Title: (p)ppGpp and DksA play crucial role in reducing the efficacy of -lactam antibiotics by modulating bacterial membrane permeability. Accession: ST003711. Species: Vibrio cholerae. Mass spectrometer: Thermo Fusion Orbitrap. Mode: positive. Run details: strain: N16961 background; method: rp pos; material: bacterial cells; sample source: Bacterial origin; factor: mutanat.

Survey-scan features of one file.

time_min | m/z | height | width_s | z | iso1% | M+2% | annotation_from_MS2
9.26 | 277.1411 | 6.1e5 | 7 | 1 | 14 | - | C14H22NaO4+
9.26 | 272.1857 | 2.7e5 | 9 | - | - | - | C14H26NO4+
9.26 | 250.1778 | 1.7e5 | 7 | - | - | - |
9.26 | 482.3242 | 6.0e4 | 21 | 1 | 24 | - |
9.26 | 219.1355 | 3.6e4 | 12 | - | - | - |
9.29 | 158.1541 | 6.6e5 | 7 | - | - | - | C9H20NO+
9.29 | 180.1359 | 1.6e5 | 7 | - | - | - |
9.29 | 193.1199 | 1.3e5 | 7 | - | - | - |
9.29 | 247.1304 | 1.2e5 | 9 | 1 | 12 | - | C13H20NaO3+
9.29 | 171.1380 | 1.0e5 | 7 | - | - | - |
9.29 | 279.0934 | 5.8e4 | 7 | - | - | - |
9.29 | 242.1751 | 4.2e4 | 5 | - | - | - |
9.32 | 409.1624 | 1.3e6 | 7 | - | - | - |
9.32 | 387.1803 | 6.5e5 | 7 | - | - | - | C22H27O6+
9.32 | 195.1380 | 6.8e4 | 9 | - | - | - |
9.32 | 433.2416 | 4.3e4 | 9 | - | - | - |
9.32 | 217.1199 | 4.0e4 | 7 | - | - | - |
9.32 | 135.0805 | 3.7e4 | 7 | - | - | - |
9.32 | 223.1330 | 3.6e4 | 7 | - | - | - |
9.32 | 245.1147 | 3.5e4 | 9 | - | - | - |
9.38 | 616.1768 | 4.6e5 | 5 | 1 | 37 | - |
9.38 | 179.1067 | 6.0e4 | 7 | - | - | - |
9.38 | 289.1410 | 4.3e4 | 9 | - | - | - |
9.41 | 235.1693 | 7.6e4 | 9 | - | - | - | C15H23O2+
9.41 | 223.1693 | 4.7e4 | 16 | - | - | - |
9.44 | 376.2597 | 6.0e7 | 7 | 1 | 22 | 2 | C21H34N3O3+
9.44 | 398.2416 | 1.7e7 | 9 | 1 | 23 | 2 |
9.44 | 393.2863 | 1.3e7 | 9 | 1 | 23 | 2 |
9.44 | 773.4938 | 1.1e7 | 5 | 1 | 46 | 12 |
9.44 | 768.5382 | 5.0e6 | 5 | 1 | 47 | 11 |
9.44 | 421.3173 | 7.9e5 | 9 | - | - | - |
9.44 | 395.2331 | 5.9e5 | 5 | - | - | - |
9.44 | 476.1842 | 5.5e5 | 5 | - | - | - |
9.44 | 449.3486 | 4.7e5 | 9 | 1 | 27 | 3 |
9.44 | 537.3283 | 3.9e5 | 11 | - | - | - |
9.44 | 460.2119 | 3.8e5 | 7 | - | - | - |
9.44 | 444.2343 | 3.4e5 | 5 | 1 | 28 | - |
9.44 | 230.2479 | 1.9e5 | 7 | - | - | - |
9.44 | 432.1790 | 1.0e5 | 5 | - | - | - |
9.44 | 456.2000 | 9.6e4 | 7 | - | - | - |
9.44 | 489.3436 | 8.8e4 | 5 | - | - | - |
9.44 | 912.5804 | 8.0e4 | 5 | - | - | - |
9.44 | 835.4645 | 8.0e4 | 5 | - | - | - |
9.44 | 466.1553 | 6.3e4 | 5 | - | - | - |
9.44 | 456.3051 | 6.2e4 | 7 | - | - | - |
9.44 | 465.3073 | 6.0e4 | 7 | - | - | - |
9.44 | 415.2185 | 5.4e4 | 7 | - | - | - |
9.47 | 463.3279 | 8.4e4 | 9 | - | - | - |
9.47 | 225.1962 | 5.1e4 | 9 | - | - | - |
9.47 | 658.4766 | 4.4e4 | 9 | 1 | 35 | - |
9.50 | 219.1591 | 1.8e5 | 9 | - | - | - | C11H23O4+
9.53 | 241.1410 | 4.6e5 | 7 | - | - | - | C11H22NaO4+
9.53 | 311.1854 | 3.0e5 | 5 | - | - | - |
9.53 | 333.1672 | 2.3e5 | 5 | - | - | - |
9.53 | 251.1278 | 2.0e5 | 7 | - | - | - | C14H19O4+
9.53 | 273.1097 | 1.8e5 | 7 | - | - | - |
9.53 | 277.1800 | 1.7e5 | 9 | - | - | - | C17H25O3+
9.53 | 415.3168 | 4.7e4 | 7 | - | - | - |
9.56 | 317.1724 | 4.1e5 | 7 | - | - | - |
9.56 | 583.2552 | 2.6e5 | 7 | 1 | 33 | - |
9.56 | 449.1489 | 1.8e5 | 5 | - | - | - |
9.56 | 425.1571 | 4.6e4 | 7 | - | - | - |
9.56 | 175.1118 | 3.8e4 | 7 | - | - | - |
9.59 | 410.2206 | 2.4e5 | 5 | - | - | - |
9.59 | 295.1905 | 2.0e5 | 5 | - | - | - |
9.59 | 288.2898 | 2.0e5 | 11 | 1 | 19 | - |
9.59 | 283.2243 | 1.9e5 | 73 | - | - | - | C15H32NaO3+
9.59 | 427.2472 | 1.6e5 | 5 | - | - | - |
9.59 | 213.1097 | 1.2e5 | 62 | - | - | - |
9.59 | 201.1250 | 4.1e4 | 12 | - | - | - |
9.62 | 304.3001 | 6.0e6 | 7 | 1 | 23 | - | C21H38N [M]+
9.62 | 267.1567 | 5.9e4 | 7 | - | - | - |
9.62 | 170.0965 | 5.6e4 | 7 | - | - | - |
9.62 | 244.2635 | 5.3e4 | 9 | - | - | - |
9.62 | 249.1461 | 4.4e4 | 9 | - | - | - |
9.62 | 271.1304 | 4.2e4 | 7 | - | - | - |
9.62 | 407.3018 | 4.0e4 | 9 | - | - | - |
9.65 | 287.1407 | 4.3e4 | 5 | - | - | - |
9.68 | 437.1936 | 4.2e6 | 7 | 1 | 26 | - |
9.68 | 432.2383 | 4.0e6 | 7 | 1 | 26 | - |
9.68 | 415.2117 | 2.9e6 | 7 | 1 | 27 | - |
9.68 | 576.2802 | 4.7e5 | 7 | - | - | - |
9.68 | 149.0961 | 3.2e5 | 7 | - | - | - |
9.68 | 460.2693 | 3.2e5 | 9 | - | - | - | C26H38NO6+
9.68 | 249.1849 | 2.2e5 | 7 | - | - | - | C16H25O2+
9.68 | 453.1674 | 1.7e5 | 7 | - | - | - |
9.71 | 195.1015 | 9.8e4 | 7 | - | - | - |
9.71 | 203.1407 | 4.5e4 | 7 | - | - | - |
9.73 | 239.1617 | 2.3e5 | 11 | 1 | 13 | - |
9.73 | 233.1537 | 1.1e5 | 7 | - | - | - | C15H21O2+
9.73 | 273.1097 | 6.1e4 | 7 | - | - | - |
9.73 | 452.2772 | 4.4e4 | 32 | - | - | - |
9.76 | 239.1982 | 5.3e5 | 71 | - | - | - |
9.76 | 272.2584 | 5.1e5 | 5 | - | - | - |
9.76 | 369.3112 | 4.5e5 | 7 | - | - | - | C21H41N2O3+
9.76 | 387.1930 | 2.1e5 | 5 | - | - | - |
9.76 | 293.1748 | 1.8e5 | 7 | - | - | - | C17H25O4+
9.76 | 315.1566 | 1.6e5 | 7 | - | - | - |
9.76 | 242.2478 | 5.4e4 | 11 | - | - | - |
9.76 | 185.1148 | 5.0e4 | 75 | - | - | - |
9.76 | 244.2271 | 3.4e4 | 7 | - | - | - |
9.79 | 297.2400 | 3.4e5 | 75 | 1 | 18 | - | C16H34NaO3+
9.79 | 256.2998 | 1.6e5 | 7 | 1 | 17 | - | C17H38N [M]+
9.79 | 228.1958 | 1.0e5 | 7 | - | - | - | C13H26NO2+
9.79 | 296.2196 | 7.2e4 | 7 | - | - | - |
9.79 | 251.1259 | 7.0e4 | 9 | - | - | - |
9.79 | 286.2740 | 5.5e4 | 7 | - | - | - |
9.82 | 414.2364 | 6.9e5 | 5 | - | - | - |
9.82 | 392.2544 | 6.8e5 | 5 | - | - | - | C21H34N3O4+
9.82 | 179.1430 | 1.7e5 | 18 | 1 | 14 | - | C12H19O+
9.82 | 101.0033 | 7.7e4 | 69 | - | - | - |
9.82 | 215.1254 | 6.0e4 | 100 | - | - | - |
9.85 | 343.2956 | 8.2e5 | 7 | - | - | - | Lauramidopropyl betaine, C19H38N2O3 [M+H]+
9.85 | 738.5043 | 4.5e5 | 36 | - | - | - | C39H74NO8P [M+Na]+
9.85 | 341.0608 | 5.4e4 | 7 | - | - | - |
9.88 | 243.1355 | 8.9e4 | 7 | - | - | - |
9.88 | 221.1537 | 6.2e4 | 36 | - | - | - | C12H22NaO2+
9.88 | 760.4862 | 5.9e4 | 39 | 1 | 49 | - |
9.88 | 765.4654 | 4.7e4 | 44 | 1 | 47 | - |
9.88 | 740.5191 | 3.4e4 | 48 | - | - | - |
9.91 | 199.1693 | 5.5e5 | 9 | 1 | 13 | - | C12H23O2+
9.91 | 221.1512 | 5.0e5 | 5 | - | - | - | C12H22NaO2+
9.91 | 181.1587 | 1.9e5 | 7 | - | - | - |
9.91 | 261.1461 | 1.5e5 | 5 | - | - | - |
9.91 | 316.3210 | 7.6e4 | 12 | - | - | - |
9.91 | 369.7497 | 5.9e4 | 39 | 2 | 49 | - |
9.91 | 163.1482 | 4.2e4 | 5 | - | - | - |
9.94 | 332.3313 | 4.1e6 | 7 | 1 | 26 | 3 | C23H42N [M]+
9.94 | 203.1430 | 3.3e5 | 9 | 1 | 15 | - | C14H19O+
9.94 | 225.1250 | 1.4e5 | 9 | - | - | - | C14H18NaO+
9.94 | 134.0812 | 4.7e4 | 78 | - | - | - |
9.94 | 325.2713 | 4.0e4 | 9 | - | - | - |
9.94 | 371.3267 | 3.6e4 | 7 | - | - | - |
9.97 | 296.2221 | 1.4e5 | 7 | - | - | - |
9.97 | 251.1643 | 1.2e5 | 7 | - | - | - | C15H23O3+
9.97 | 215.1406 | 1.1e5 | 12 | - | - | - |
9.97 | 194.1620 | 4.8e4 | 12 | - | - | - |
9.97 | 287.2006 | 4.2e4 | 7 | - | - | - |
10.00 | 739.5077 | 1.9e5 | 39 | - | - | - |
10.00 | 413.3372 | 1.3e5 | 5 | - | - | - | C23H45N2O4+
10.00 | 589.4287 | 5.4e4 | 9 | - | - | - |
10.00 | 299.1618 | 4.2e4 | 5 | - | - | - |
10.00 | 628.4993 | 4.1e4 | 11 | - | - | - |
10.00 | 364.3422 | 4.0e4 | 9 | - | - | - |
10.00 | 347.3156 | 3.8e4 | 9 | - | - | - |
10.00 | 150.1125 | 3.7e4 | 156 | - | - | - |
10.00 | 291.1956 | 3.6e4 | 11 | - | - | - |
10.00 | 633.4547 | 3.6e4 | 11 | - | - | - |
10.03 | 235.1693 | 5.7e5 | 7 | 1 | 16 | - | C15H23O2+
10.03 | 277.1799 | 2.5e5 | 7 | 1 | 17 | - | C17H25O3+
10.03 | 457.3500 | 1.5e5 | 7 | 1 | 31 | - |
10.03 | 413.3239 | 1.3e5 | 9 | 1 | 24 | - |
10.03 | 326.3781 | 1.1e5 | 7 | - | - | - |
10.03 | 369.2976 | 1.1e5 | 9 | - | - | - |
10.03 | 501.3762 | 1.1e5 | 9 | 1 | 30 | - |
10.03 | 255.1566 | 8.9e4 | 325 | - | - | - | C12H24NaO4+
10.03 | 496.4208 | 8.6e4 | 9 | 1 | 26 | - |
10.03 | 545.4024 | 7.9e4 | 9 | 1 | 28 | - |
10.03 | 452.3946 | 7.9e4 | 9 | - | - | - |
10.03 | 540.4471 | 7.4e4 | 9 | 1 | 30 | - |
10.03 | 584.4732 | 6.8e4 | 9 | - | - | - |
10.03 | 385.7245 | 5.9e4 | 36 | - | - | - |
10.03 | 391.3418 | 5.5e4 | 7 | - | - | - |
10.03 | 408.3684 | 5.2e4 | 7 | 1 | 26 | - |
10.03 | 340.3574 | 5.2e4 | 21 | 1 | 24 | - |
10.03 | 435.3682 | 5.1e4 | 7 | - | - | - |
10.03 | 479.3942 | 4.7e4 | 9 | - | - | - |
10.03 | 381.2612 | 3.9e4 | 9 | - | - | - |
10.03 | 523.4206 | 3.9e4 | 7 | - | - | - |
10.03 | 257.1511 | 3.7e4 | 7 | - | - | - |
10.06 | 193.1587 | 3.4e5 | 12 | - | - | - | C13H21O+
10.06 | 377.7384 | 1.3e5 | 37 | 2 | 40 | - |
10.06 | 267.1566 | 4.3e4 | 18 | - | - | - |
10.09 | 716.5227 | 3.8e6 | 41 | 1 | 43 | 8 | PE 34:2, C39H74NO8P [M+H]+
10.09 | 743.4833 | 3.9e5 | 59 | 1 | 42 | 10 | C38H73O10P [M+Na]+
10.09 | 706.5017 | 2.3e5 | 28 | 1 | 41 | 10 | C37H73NO9P+
10.09 | 249.1850 | 1.1e5 | 7 | - | - | - |
10.09 | 288.2534 | 6.3e4 | 11 | - | - | - |
10.09 | 510.4153 | 4.3e4 | 7 | - | - | - |
10.09 | 219.1744 | 4.2e4 | 27 | - | - | - |
10.09 | 728.4836 | 3.4e4 | 25 | 1 | 40 | - |
10.12 | 284.3312 | 2.2e5 | 9 | 1 | 21 | - | C19H42N+
10.12 | 337.2349 | 1.7e5 | 7 | 1 | 16 | - |
10.12 | 332.2796 | 6.6e4 | 7 | - | - | - |
10.12 | 315.2531 | 5.0e4 | 5 | - | - | - |
10.12 | 163.1118 | 4.5e4 | 14 | - | - | - |
10.12 | 538.3982 | 3.8e4 | 52 | - | - | - |
10.15 | 200.2009 | 4.6e5 | 7 | - | - | - |
10.15 | 242.2478 | 6.3e4 | 9 | - | - | - |
10.15 | 281.1722 | 4.7e4 | 21 | - | - | - |
10.15 | 522.6483 | 4.0e4 | 7 | 2 | 48 | - |
10.18 | 304.2999 | 3.9e5 | 11 | 1 | 23 | - |
10.18 | 242.2842 | 2.5e5 | 7 | - | - | - | C16H36N+
10.18 | 267.1719 | 1.7e5 | 7 | - | - | - |
10.18 | 289.1539 | 1.2e5 | 5 | - | - | - |
10.18 | 299.3057 | 6.4e4 | 7 | - | - | - |
10.18 | 771.5153 | 4.3e4 | 52 | - | - | - |
10.18 | 191.1430 | 3.8e4 | 9 | - | - | - |
10.21 | 162.0761 | 3.3e5 | 112 | 1 | 7 | - | C6H12NO4+
10.21 | 300.2898 | 2.7e5 | 7 | 1 | 20 | - | C18H38NO2+
10.21 | 324.2170 | 6.9e4 | 7 | - | - | - |
10.21 | 741.4679 | 4.8e4 | 48 | - | - | - |
10.21 | 412.3786 | 4.3e4 | 12 | 1 | 34 | - |
10.21 | 217.1587 | 4.0e4 | 11 | - | - | - |
10.21 | 265.1773 | 3.5e4 | 9 | - | - | - |
10.24 | 301.1412 | 2.0e6 | 9 | 1 | 17 | - |
10.24 | 279.1592 | 1.7e6 | 9 | 1 | 18 | - |
10.24 | 149.0234 | 2.3e5 | 7 | - | - | - |
10.24 | 311.1264 | 1.8e5 | 7 | - | - | - |
10.24 | 205.0859 | 1.8e5 | 7 | - | - | - | C12H13O3+
10.24 | 74.0966 | 1.2e5 | 153 | - | - | - |
10.24 | 360.3626 | 5.4e4 | 5 | - | - | - |
10.24 | 163.0390 | 4.5e4 | 7 | - | - | - |
10.24 | 337.1357 | 4.1e4 | 5 | - | - | - |
10.24 | 207.1744 | 4.0e4 | 30 | - | - | - |
10.24 | 181.0495 | 3.7e4 | 7 | - | - | - |
10.27 | 624.6290 | 1.6e5 | 50 | 1 | 45 | - |
10.27 | 79.0214 | 1.4e5 | 293 | - | - | - |
10.27 | 719.5428 | 1.3e5 | 50 | 1 | 22 | - |
10.27 | 449.3868 | 4.4e4 | 9 | 2 | 63 | - |
10.30 | 371.3269 | 4.9e5 | 7 | 1 | 22 | - | Myristamidopropyl betaine, C21H43N2O3 [M]+
10.30 | 272.2221 | 2.2e5 | 7 | - | - | - |
10.30 | 293.2085 | 6.9e4 | 9 | - | - | - |
10.30 | 271.2268 | 5.9e4 | 9 | - | - | - |
10.30 | 285.2425 | 4.4e4 | 12 | - | - | - |
10.33 | 270.2792 | 3.1e5 | 7 | 1 | 15 | - | C17H36NO+
10.33 | 316.3092 | 3.1e5 | 16 | 2 | 39 | - |
10.33 | 321.1496 | 1.5e5 | 9 | 1 | 16 | - |
10.33 | 343.1315 | 1.1e5 | 11 | 1 | 19 | - |
10.33 | 465.3897 | 6.7e4 | 9 | 2 | 54 | - |
10.33 | 228.1959 | 5.1e4 | 9 | - | - | - |
10.33 | 256.2999 | 3.8e4 | 7 | - | - | - |
10.36 | 271.1694 | 1.2e5 | 5 | - | - | - |
10.36 | 680.4864 | 1.2e5 | 16 | 1 | 35 | 7 |
10.36 | 427.3783 | 4.3e4 | 21 | 1 | 31 | - |
10.36 | 475.2973 | 4.0e4 | 12 | 1 | 28 | - |
10.39 | 651.5670 | 5.0e5 | 25 | 1 | 41 | 10 | C39H75N2O5+
10.39 | 426.2616 | 3.4e5 | 7 | 1 | 21 | - |
10.39 | 769.4991 | 1.7e5 | 45 | 1 | 53 | - | C40H75O10P [M+Na]+
10.39 | 747.5169 | 1.4e5 | 45 | 1 | 44 | - | C40H76O10P+
10.39 | 764.5435 | 1.2e5 | 41 | 1 | 46 | 16 | PG 34:2, C40H75O10P [M+NH4]+
10.39 | 576.5069 | 9.4e4 | 73 | - | - | - |
10.39 | 577.5200 | 5.6e4 | 53 | - | - | - |
10.39 | 449.3603 | 3.4e4 | 16 | - | - | - |
10.42 | 221.1900 | 5.6e4 | 7 | - | - | - |
10.42 | 572.4372 | 3.4e4 | 9 | - | - | - |
10.45 | 712.4888 | 3.6e5 | 37 | 1 | 40 | 9 | C37H72NO8P [M+Na]+
10.45 | 717.4679 | 1.6e5 | 39 | 1 | 41 | - |
10.45 | 315.1568 | 1.6e5 | 9 | - | - | - |
10.45 | 364.7307 | 1.4e5 | 30 | 2 | 44 | - |
10.45 | 695.4857 | 8.5e4 | 37 | 1 | 38 | - |
10.45 | 347.2558 | 5.5e4 | 7 | - | - | - |
10.45 | 522.5973 | 4.1e4 | 46 | 1 | 40 | - |
10.48 | 293.1748 | 1.3e5 | 9 | - | - | - |
10.51 | 270.3156 | 4.3e5 | 5 | - | - | - | C18H40N+
10.51 | 205.1587 | 3.7e5 | 7 | 1 | 15 | - | C14H21O+
10.51 | 123.0805 | 8.0e4 | 7 | - | - | - |
10.51 | 328.3211 | 7.9e4 | 9 | - | - | - |
10.51 | 356.7419 | 6.5e4 | 23 | 2 | 47 | - |
10.51 | 372.7168 | 3.9e4 | 23 | 2 | 51 | - |
10.51 | 312.3625 | 3.8e4 | 9 | - | - | - |
10.51 | 284.3312 | 3.8e4 | 9 | - | - | - |
10.51 | 354.4094 | 3.4e4 | 12 | - | - | - |
10.54 | 384.3474 | 2.3e6 | 11 | 1 | 25 | 3 | C23H46NO3+
10.54 | 452.2773 | 2.2e6 | 7 | 1 | 23 | 3 | LPE 16:1, C21H42NO7P [M+H]+
10.54 | 406.3293 | 7.9e5 | 11 | 1 | 25 | 3 | C23H45NNaO3+
10.54 | 338.3418 | 7.5e5 | 11 | 1 | 22 | 3 | C22H44NO+
10.54 | 474.2592 | 1.4e5 | 9 | - | - | - | C21H42NO7P [M+Na]+
10.54 | 311.2582 | 8.2e4 | 12 | - | - | - |
10.54 | 789.6688 | 6.7e4 | 7 | - | - | - |
10.54 | 545.4162 | 6.4e4 | 11 | 1 | 28 | - |
10.54 | 321.2400 | 6.0e4 | 9 | - | - | - |
10.54 | 563.2653 | 5.8e4 | 9 | 1 | 39 | - |
10.54 | 281.2476 | 5.3e4 | 7 | - | - | - |
10.54 | 429.4052 | 4.2e4 | 11 | - | - | - |
10.54 | 513.6433 | 4.0e4 | 7 | 2 | 36 | - |
10.54 | 447.3468 | 3.5e4 | 18 | 1 | 32 | - |
10.57 | 693.5155 | 8.5e4 | 34 | 1 | 13 | - |
10.57 | 286.3105 | 7.3e4 | 7 | - | - | - |
10.57 | 650.4759 | 3.5e4 | 20 | 1 | 42 | - |
10.57 | 287.2007 | 3.4e4 | 12 | - | - | - |
10.60 | 690.5070 | 5.6e6 | 32 | 1 | 41 | - |
10.60 | 744.5536 | 3.1e5 | 53 | 1 | 48 | 10 |
10.60 | 676.4916 | 1.2e5 | 23 | 1 | 40 | - | PE 31:1, C36H70NO8P [M+H]+
10.60 | 663.4542 | 5.9e4 | 50 | - | - | - |
10.60 | 553.3897 | 3.5e4 | 12 | 1 | 26 | - |
10.60 | 685.4360 | 3.3e4 | 21 | - | - | - |
10.63 | 309.2037 | 2.5e5 | 7 | 1 | 18 | - |
10.63 | 335.1652 | 1.5e5 | 12 | 1 | 21 | - |
10.63 | 357.1471 | 9.2e4 | 11 | 1 | 20 | - |
10.63 | 483.2718 | 6.3e4 | 7 | 1 | 23 | - |
10.63 | 287.2217 | 5.7e4 | 11 | - | - | - |
10.63 | 304.2483 | 4.8e4 | 9 | - | - | - |
10.63 | 594.5822 | 4.2e4 | 36 | - | - | - |
10.63 | 531.4079 | 4.1e4 | 16 | 1 | 33 | - |
10.63 | 505.2537 | 3.8e4 | 12 | - | - | - |
10.63 | 465.2612 | 3.6e4 | 9 | - | - | - |
10.63 | 580.4447 | 3.5e4 | 9 | 1 | 36 | - |
10.65 | 284.2948 | 4.1e5 | 7 | 1 | 19 | - |
10.65 | 293.2086 | 1.0e5 | 9 | - | - | - |
10.65 | 355.2150 | 6.8e4 | 9 | - | - | - |
10.68 | 259.2057 | 1.1e5 | 7 | 1 | 20 | - |
10.68 | 698.4993 | 6.9e4 | 21 | 1 | 45 | 14 |
10.68 | 281.1875 | 3.4e4 | 5 | - | - | - |
10.71 | 703.4523 | 3.6e4 | 21 | 2 | 44 | - |
10.74 | 688.4914 | 4.5e6 | 20 | 1 | 41 | - |
10.74 | 710.4729 | 1.7e5 | 23 | 1 | 39 | - |
10.74 | 363.7228 | 7.9e4 | 18 | 2 | 47 | - |
10.74 | 438.5034 | 6.9e4 | 16 | 1 | 36 | - |
10.74 | 228.2322 | 6.7e4 | 7 | - | - | - |
10.74 | 360.2486 | 3.9e4 | 21 | - | - | - |
10.74 | 355.7340 | 3.4e4 | 20 | 2 | 47 | - |
10.77 | 399.3582 | 3.7e5 | 5 | - | - | - |
10.77 | 364.2612 | 2.9e5 | 5 | 1 | 18 | - |
10.77 | 299.2581 | 7.7e4 | 11 | 1 | 19 | - |
10.77 | 371.2582 | 5.5e4 | 5 | - | - | - |
10.77 | 321.2400 | 4.9e4 | 11 | - | - | - |
10.77 | 319.2844 | 4.0e4 | 9 | - | - | - |
10.77 | 695.4646 | 3.6e4 | 18 | 2 | 74 | - |
10.80 | 283.2632 | 1.8e5 | 9 | 1 | 19 | - |
10.80 | 359.7089 | 4.2e4 | 21 | 2 | 39 | - |
10.80 | 303.2320 | 3.8e4 | 12 | - | - | - |
10.83 | 664.4916 | 1.5e7 | 23 | 1 | 39 | 9 | PE 30:0, C35H70NO8P [M+H]+
10.83 | 351.7228 | 2.4e5 | 25 | 2 | 39 | - |
10.83 | 366.3731 | 5.6e4 | 11 | 1 | 25 | - |
10.83 | 485.2900 | 3.8e4 | 7 | - | - | - |
10.86 | 686.4731 | 5.2e5 | 27 | 1 | 42 | - | C35H70NO8P [M+Na]+
10.86 | 359.7471 | 7.1e4 | 27 | - | - | - |
10.86 | 683.4647 | 6.3e4 | 18 | 2 | 74 | - |
10.86 | 328.2847 | 5.4e4 | 9 | - | - | - |
10.86 | 669.0665 | 3.5e4 | 9 | - | - | - |
10.86 | 659.9634 | 3.5e4 | 9 | - | - | - |
10.89 | 662.4761 | 2.3e6 | 16 | 1 | 39 | - |
10.89 | 590.4264 | 9.7e4 | 9 | 1 | 34 | - | C31H60NO9+
10.89 | 634.4528 | 8.5e4 | 9 | 1 | 38 | - |
10.89 | 546.4003 | 8.1e4 | 9 | 1 | 35 | - |
10.89 | 507.3293 | 8.1e4 | 9 | 1 | 26 | - |
10.89 | 684.4569 | 8.0e4 | 18 | 1 | 40 | - |
10.89 | 702.5071 | 7.8e4 | 25 | - | - | - | PE 33:2, C38H72NO8P [M+H]+
10.89 | 595.3822 | 7.3e4 | 9 | 1 | 37 | - |
10.89 | 463.3030 | 7.2e4 | 9 | 1 | 25 | - |
10.89 | 639.4084 | 6.5e4 | 9 | 1 | 35 | - |
10.89 | 678.4802 | 6.3e4 | 9 | - | - | - |
10.89 | 502.3740 | 6.1e4 | 9 | - | - | - |
10.89 | 683.4339 | 6.0e4 | 7 | 1 | 36 | - |
10.89 | 419.2769 | 4.9e4 | 7 | - | - | - |
10.89 | 727.4608 | 4.8e4 | 9 | 1 | 49 | - |
10.89 | 458.3477 | 4.7e4 | 9 | - | - | - |
10.89 | 350.7151 | 4.2e4 | 16 | 2 | 42 | - |
10.89 | 766.5319 | 4.1e4 | 9 | 1 | 37 | - |
10.92 | 551.3556 | 7.0e4 | 9 | - | - | - |
10.92 | 723.5083 | 3.6e4 | 23 | - | - | - |
10.95 | 261.2213 | 4.9e4 | 28 | 1 | 20 | - |
10.98 | 310.3105 | 1.5e5 | 7 | - | - | - |
10.98 | 349.1809 | 1.3e5 | 14 | 1 | 19 | - |
10.98 | 712.5124 | 8.8e4 | 18 | 1 | 43 | - |
10.98 | 703.5108 | 3.8e4 | 23 | - | - | - |
10.98 | 647.4653 | 3.7e4 | 21 | 1 | 56 | - |
11.01 | 256.2636 | 1.1e6 | 9 | 1 | 18 | 1 |
11.01 | 523.4722 | 3.4e5 | 57 | 1 | 38 | 7 | C33H64O5 [M+H-H2O]+
11.01 | 575.5034 | 2.2e5 | 71 | - | - | - | C37H67O4+
11.01 | 512.4158 | 1.7e5 | 9 | 1 | 25 | - | C26H58NO8+
11.01 | 468.3896 | 1.5e5 | 9 | 1 | 26 | - |
11.01 | 473.3451 | 1.5e5 | 9 | 1 | 26 | - |
11.01 | 584.5251 | 1.3e5 | 23 | 1 | 39 | 9 | DG 32:1, C35H66O5 [M+NH4]+
11.01 | 589.4804 | 1.2e5 | 21 | 1 | 36 | 10 |
11.01 | 429.3189 | 1.2e5 | 9 | 1 | 26 | - |
11.01 | 561.3974 | 1.1e5 | 9 | 1 | 29 | - |
11.01 | 428.3372 | 1.0e5 | 7 | - | - | - |
11.01 | 424.3634 | 7.8e4 | 9 | - | - | - |
11.01 | 451.3631 | 7.5e4 | 9 | 1 | 25 | - |
11.01 | 371.1628 | 7.2e4 | 14 | 1 | 24 | - |
11.01 | 495.3894 | 6.5e4 | 7 | 1 | 33 | - |
11.01 | 649.4501 | 5.5e4 | 7 | 1 | 33 | - |
11.01 | 385.2926 | 5.4e4 | 7 | - | - | - |
11.01 | 539.4155 | 4.9e4 | 7 | 1 | 30 | - |
11.01 | 677.5824 | 4.6e4 | 18 | 1 | 44 | - |
11.01 | 693.4758 | 3.8e4 | 9 | 1 | 38 | - |
11.01 | 407.3371 | 3.5e4 | 9 | - | - | - |
11.01 | 450.3192 | 3.5e4 | 5 | - | - | - |
11.04 | 480.3086 | 2.2e5 | 7 | 1 | 26 | - | LPE 18:1, C23H46NO7P [M+H]+
11.04 | 730.5380 | 2.1e5 | 20 | 1 | 43 | 21 | PE 35:2, C40H76NO8P [M+H]+
11.04 | 496.3399 | 1.7e5 | 7 | 1 | 25 | - | LPC 16:0, C24H50NO7P [M+H]+
11.04 | 556.4420 | 1.5e5 | 9 | 1 | 33 | - |
11.04 | 517.3712 | 1.5e5 | 9 | 1 | 25 | - |
11.04 | 600.4684 | 1.0e5 | 9 | 1 | 37 | - |
11.04 | 605.4236 | 8.6e4 | 9 | 1 | 31 | - |
11.04 | 644.4945 | 7.9e4 | 9 | 1 | 39 | - |
11.04 | 336.3262 | 6.7e4 | 7 | - | - | - |
11.04 | 313.2738 | 5.2e4 | 30 | 1 | 22 | - |
11.04 | 567.4985 | 5.1e4 | 21 | 1 | 36 | - |
11.04 | 741.4678 | 4.8e4 | 23 | 1 | 46 | - |
11.04 | 719.4866 | 4.0e4 | 25 | 1 | 47 | - |
11.07 | 454.2930 | 2.3e6 | 7 | 1 | 23 | - | LPE 16:0, C21H44NO7P [M+H]+
11.07 | 547.4722 | 1.0e5 | 25 | 1 | 43 | - |
11.07 | 377.7385 | 5.3e4 | 20 | - | - | - |
11.07 | 381.2977 | 5.3e4 | 7 | - | - | - |
11.07 | 736.5116 | 4.3e4 | 21 | 1 | 44 | - |
11.10 | 716.5225 | 2.1e6 | 21 | 1 | 43 | 9 | PE 34:2, C39H74NO8P [M+H]+
11.10 | 416.3558 | 1.3e5 | 9 | 1 | 26 | - |
